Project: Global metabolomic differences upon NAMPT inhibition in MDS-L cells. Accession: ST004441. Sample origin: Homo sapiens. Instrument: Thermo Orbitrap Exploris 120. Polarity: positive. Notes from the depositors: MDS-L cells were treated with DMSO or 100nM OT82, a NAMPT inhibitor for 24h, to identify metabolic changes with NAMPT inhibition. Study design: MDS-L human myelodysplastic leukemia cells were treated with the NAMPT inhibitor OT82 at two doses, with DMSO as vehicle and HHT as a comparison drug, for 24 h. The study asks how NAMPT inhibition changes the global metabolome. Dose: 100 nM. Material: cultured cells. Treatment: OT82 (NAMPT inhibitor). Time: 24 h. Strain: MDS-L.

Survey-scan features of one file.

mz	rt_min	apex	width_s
156.065	4.30	3.1e4	4
119.029	4.30	1.7e5	6
106.520	4.30	6.1e4	8
96.011	4.30	5.9e4	3
336.935	4.30	4.7e4	6
110.009	4.30	4.2e4	6
162.967	4.30	4.1e4	5
179.493	4.31	6.1e4	5
179.064	4.31	4.5e4	4
163.060	4.31	2.8e4	4
98.016	4.31	1.6e5	2
78.500	4.31	6.4e4	3
100.033	4.31	4.7e4	5
303.904	4.31	3.4e4	8
86.506	4.31	3.1e4	3
91.054	4.31	3.1e4	8
156.991	4.32	4.2e5	4
133.975	4.32	1.2e5	9
190.988	4.32	7.2e4	4
92.014	4.32	5.9e4	5
104.522	4.32	3.9e4	2
98.501	4.32	3.4e4	2
271.894	4.32	3.0e4	4
91.505	4.32	3.6e5	13
98.523	4.32	5.5e4	3
337.439	4.32	4.6e4	5
77.500	4.32	4.3e4	2
79.997	4.32	3.5e4	3
98.526	4.32	3.3e4	2
116.962	4.33	1.3e5	21
122.547	4.33	7.3e4	5
369.461	4.33	4.4e4	2
160.097	4.33	2.7e4	2
101.012	4.33	1.2e5	5
113.029	4.33	9.5e4	3
295.871	4.33	3.6e4	6
194.983	4.33	2.8e4	2
183.988	4.33	3.8e5	8
98.016	4.33	1.4e5	4
114.526	4.33	6.2e4	5
233.470	4.33	6.1e4	2
135.945	4.33	3.5e4	2
130.979	4.33	3.5e4	8
139.018	4.33	2.6e4	3
163.940	4.34	5.4e4	3
104.031	4.34	4.9e4	6
73.065	4.34	3.6e4	4
83.517	4.34	3.6e4	3
119.536	4.34	7.0e4	3
119.517	4.34	6.0e4	5
93.004	4.34	5.3e4	2
200.991	4.34	5.1e4	4
143.963	4.34	3.1e4	2
99.515	4.35	8.2e4	4
117.028	4.35	6.9e4	3
69.495	4.35	3.4e4	3
111.522	4.35	4.3e5	9
101.012	4.35	1.2e5	2
170.488	4.35	8.9e4	7
78.500	4.35	7.2e4	4
87.506	4.35	7.0e4	3
288.892	4.35	3.5e4	4
143.959	4.36	8.5e4	3
91.009	4.36	6.0e4	1
86.097	4.36	3.5e4	3
158.118	4.36	2.9e4	3
114.027	4.36	2.6e4	2
105.520	4.36	3.5e5	8
261.491	4.36	3.5e4	12
138.055	4.36	3.1e4	7
172.152	4.36	2.7e4	5
156.991	4.37	3.2e5	1
306.892	4.37	3.8e4	10
159.006	4.37	3.7e4	2
101.012	4.37	1.0e5	3
97.969	4.37	6.2e4	5
168.066	4.37	4.1e4	4
94.547	4.37	3.8e4	8
91.543	4.37	3.1e4	2
83.039	4.37	6.3e4	5
165.994	4.37	4.1e4	7
359.938	4.37	3.4e4	5
243.159	4.37	3.1e4	7
508.828	4.37	3.0e4	2
100.014	4.38	2.1e5	2
181.996	4.38	1.1e5	4
82.022	4.38	6.8e4	3
206.938	4.38	2.8e4	3
190.967	4.38	2.7e4	1
156.991	4.38	2.9e5	3
120.027	4.38	3.0e4	5
139.003	4.38	2.8e4	1
133.927	4.39	4.1e4	11
172.992	4.39	4.0e4	14
77.500	4.39	3.3e4	2
221.994	4.39	3.2e4	7
249.970	4.39	3.1e4	2
370.355	4.39	3.1e4	3
113.029	4.39	7.4e4	3
87.506	4.39	3.6e4	2
142.978	4.39	3.1e4	4
162.076	4.39	3.1e4	5
143.959	4.40	9.3e4	5
69.495	4.40	4.1e4	4
113.035	4.40	3.0e4	1
119.029	4.41	1.3e5	1
73.065	4.41	3.0e4	2
106.022	4.41	2.7e4	4
91.028	4.41	1.6e5	11
290.913	4.41	3.7e4	6
96.045	4.41	3.5e4	4
236.957	4.41	3.3e4	9
184.986	4.42	4.8e5	2
247.468	4.42	4.6e4	6
96.553	4.42	3.6e4	5
87.505	4.42	3.1e4	2
98.016	4.42	9.6e4	5
140.071	4.42	3.0e4	4
161.096	4.42	2.7e4	4
100.014	4.42	2.2e5	5
101.011	4.42	8.0e4	4
200.991	4.42	4.7e4	4
87.506	4.42	3.7e4	2
86.506	4.42	2.9e4	3
156.991	4.43	2.6e5	1
113.029	4.43	7.3e4	4
119.517	4.43	4.1e4	4
296.860	4.43	3.3e4	3
160.984	4.43	3.1e4	2
519.139	4.43	2.9e4	4
275.960	4.43	2.6e4	4
112.520	4.43	1.2e5	2
119.029	4.43	1.1e5	3
222.112	4.43	3.7e4	8
139.041	4.43	3.4e4	5
151.075	4.43	2.9e4	2
86.097	4.43	2.7e4	3
206.938	4.43	2.7e4	4
279.159	4.43	2.6e4	1
132.066	4.44	3.6e4	7
112.021	4.44	3.5e4	1
370.355	4.44	2.9e4	2
110.009	4.44	2.9e4	9
99.081	4.44	2.9e4	7
151.937	4.45	3.0e4	2
256.264	4.45	2.8e4	11
79.520	4.45	2.7e4	2
350.932	4.45	3.9e4	2
79.498	4.45	3.3e4	3
149.023	4.45	3.1e4	6
84.960	4.45	3.0e4	9
97.534	4.45	2.8e4	2
490.818	4.45	2.7e4	5
100.513	4.46	6.4e4	14
266.884	4.46	3.9e4	3
78.500	4.46	3.9e4	5
249.970	4.46	3.1e4	13
181.996	4.47	7.4e4	2
280.961	4.47	3.3e4	6
331.284	4.47	2.8e4	5
302.896	4.47	2.7e4	4
301.976	4.47	3.7e4	11
114.027	4.47	3.0e4	5
158.972	4.47	2.8e4	2
172.996	4.48	5.0e4	5
200.991	4.48	4.3e4	4
119.517	4.48	3.0e4	7
96.010	4.48	2.9e4	5
140.070	4.48	2.6e4	3
292.376	4.48	2.6e4	3
145.929	4.48	2.6e4	4
167.070	4.49	2.6e4	5
68.993	4.49	4.2e5	3
88.023	4.49	5.5e4	12
85.029	4.49	3.8e4	6
181.996	4.50	7.5e4	2
113.029	4.50	5.7e4	2
296.860	4.50	2.6e4	3
98.016	4.50	8.1e4	2
120.027	4.50	3.0e4	1
278.897	4.50	2.6e4	22
101.012	4.51	8.6e4	6
179.991	4.51	3.3e4	11
118.029	4.51	2.7e4	4
112.520	4.51	9.9e4	5
86.097	4.51	2.8e4	1
93.034	4.51	2.6e4	2
90.507	4.51	5.0e5	1
98.016	4.51	1.1e5	2
170.961	4.51	3.3e4	5
140.070	4.51	2.8e4	2
252.944	4.51	2.6e4	5
96.011	4.51	2.6e4	5
350.933	4.52	3.0e4	6
466.817	4.52	2.8e4	2
94.547	4.52	3.6e4	2
78.500	4.52	3.5e4	4
370.355	4.52	2.6e4	7
87.505	4.52	2.6e4	4
67.996	4.52	2.6e4	4
